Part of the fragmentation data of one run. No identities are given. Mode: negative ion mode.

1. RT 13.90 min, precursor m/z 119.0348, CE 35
mz,intensity
59.0135,100

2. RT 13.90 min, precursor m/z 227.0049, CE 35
mz,intensity
59.0135,100
166.9832,22
69.0891,5

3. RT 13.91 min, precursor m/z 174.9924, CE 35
mz,intensity
59.0135,100
152.0217,19
111.0358,18
152.1084,16
94.0877,16

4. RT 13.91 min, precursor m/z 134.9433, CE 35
mz,intensity
59.0134,100
99.9253,41
133.1494,26
57.9367,26

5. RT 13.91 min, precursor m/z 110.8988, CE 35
mz,intensity
91.2415,100
67.8643,98
54.6671,91
98.0762,88
53.5557,88
51.9377,86
51.4167,85
85.1726,80

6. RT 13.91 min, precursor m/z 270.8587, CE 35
mz,intensity
57.9752,100
60.3708,95
209.9801,93
111.2071,88
96.0320,88
76.8172,83
103.2781,81
217.7154,77

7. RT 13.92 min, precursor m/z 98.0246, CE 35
mz,intensity
94.0457,100
52.0159,95
90.0026,94
88.9195,90

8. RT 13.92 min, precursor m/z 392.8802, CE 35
mz,intensity
59.0134,100
349.9807,27
343.3061,26
229.9206,25
178.0393,25
232.0670,23
313.1625,23
252.0047,22

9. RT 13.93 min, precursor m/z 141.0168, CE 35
mz,intensity
59.0135,100

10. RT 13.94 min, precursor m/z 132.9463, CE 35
mz,intensity
59.0135,100
71.7622,17
87.8791,16
85.3975,16
69.0423,15
117.6043,15
100.3315,15
96.7159,14

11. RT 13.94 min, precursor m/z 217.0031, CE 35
mz,intensity
59.0135,100
174.9917,30
203.9960,6
163.6515,5
69.2394,5
180.2465,5
157.3586,5
196.5790,5

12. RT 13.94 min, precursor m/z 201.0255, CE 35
mz,intensity
59.0135,100
89.1221,6
137.7674,6
122.4536,6
58.4323,5
102.0367,5
65.7643,5

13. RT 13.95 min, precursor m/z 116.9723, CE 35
mz,intensity
73.0290,100
59.0133,82
75.0083,44
69.0789,41

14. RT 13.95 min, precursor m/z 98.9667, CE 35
mz,intensity
60.9927,100
59.0134,49
57.3853,24
58.2415,22
97.0768,20
59.1051,19

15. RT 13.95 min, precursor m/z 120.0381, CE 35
mz,intensity
59.0135,100
60.0168,13

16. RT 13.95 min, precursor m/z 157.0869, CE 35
mz,intensity
59.0135,100

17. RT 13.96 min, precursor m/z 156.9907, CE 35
mz,intensity
59.0135,100

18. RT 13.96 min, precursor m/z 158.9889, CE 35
mz,intensity
59.0135,100
61.0176,5

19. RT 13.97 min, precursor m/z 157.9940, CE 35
mz,intensity
59.0135,100
60.0168,26

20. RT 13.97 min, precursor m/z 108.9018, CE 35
mz,intensity
90.0695,100
58.2041,98
60.5665,98
59.5058,93
78.8673,88
76.1071,82
76.0800,81

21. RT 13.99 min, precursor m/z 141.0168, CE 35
mz,intensity
59.0135,100

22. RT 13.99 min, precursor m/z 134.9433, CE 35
mz,intensity
59.0135,100
107.0495,54
132.0382,44
63.0882,42
50.9972,40

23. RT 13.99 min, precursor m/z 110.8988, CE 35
mz,intensity
91.8216,100
70.6046,93
50.7587,91
55.1840,89
55.9443,88
67.1568,83

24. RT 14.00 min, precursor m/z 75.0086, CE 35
mz,intensity
75.0082,100
72.1238,43

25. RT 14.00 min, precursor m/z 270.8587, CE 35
mz,intensity
59.0134,100
238.1098,71
79.8793,69
62.9544,67
76.0879,66
192.1880,65

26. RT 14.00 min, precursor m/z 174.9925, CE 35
mz,intensity
59.0135,100
53.6260,21
122.4199,19
111.3341,18
89.3528,17
117.6273,17
102.7117,17
51.8528,16
67.4350,15
98.3918,15
157.0371,15
69.5929,15
69.0305,14

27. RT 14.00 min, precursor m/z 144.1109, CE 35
mz,intensity
61.9879,100
52.9647,47
59.0134,47
109.1345,40

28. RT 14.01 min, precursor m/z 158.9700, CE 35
mz,intensity
59.0135,100
61.0176,5

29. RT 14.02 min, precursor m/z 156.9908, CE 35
mz,intensity
59.0135,100

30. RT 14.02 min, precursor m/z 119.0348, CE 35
mz,intensity
59.0135,100

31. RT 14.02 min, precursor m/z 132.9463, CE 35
mz,intensity
59.0135,100
86.8947,15
109.0807,15
97.0994,15
59.9138,12

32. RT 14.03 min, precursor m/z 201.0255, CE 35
mz,intensity
59.0135,100
133.8545,6
108.0576,6
198.7850,5
141.8517,5
88.9507,5
74.9977,4

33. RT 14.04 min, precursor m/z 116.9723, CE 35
mz,intensity
59.0134,100
73.0289,65
84.7104,50
65.4539,48
92.4270,45

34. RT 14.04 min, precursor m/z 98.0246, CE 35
mz,intensity
55.9708,100
72.5080,97
75.3055,94
57.4396,94
82.0463,93
52.2397,92
51.9319,90

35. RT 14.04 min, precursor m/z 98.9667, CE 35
mz,intensity
60.9926,100
59.0134,53
67.8807,36
76.0277,34

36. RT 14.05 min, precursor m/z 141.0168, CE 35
mz,intensity
59.0135,100

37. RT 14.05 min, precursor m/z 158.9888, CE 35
mz,intensity
59.0135,100
61.0175,5

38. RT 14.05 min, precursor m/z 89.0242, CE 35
mz,intensity
89.0239,100
60.1605,43
61.5026,43
52.2344,40
81.7111,39
86.1633,39
72.8853,38
55.1207,37
75.8265,35

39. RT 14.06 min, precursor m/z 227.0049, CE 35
mz,intensity
59.0135,100
166.9834,24
148.9727,7
140.8841,5

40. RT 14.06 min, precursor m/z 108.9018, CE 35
mz,intensity
66.6682,100
61.2528,93
65.9967,85

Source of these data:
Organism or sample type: Vibrio cholerae
MS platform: Thermo Fusion Orbitrap
Method: hilic neg
Strain: N16961 background
Material: bacterial cells
This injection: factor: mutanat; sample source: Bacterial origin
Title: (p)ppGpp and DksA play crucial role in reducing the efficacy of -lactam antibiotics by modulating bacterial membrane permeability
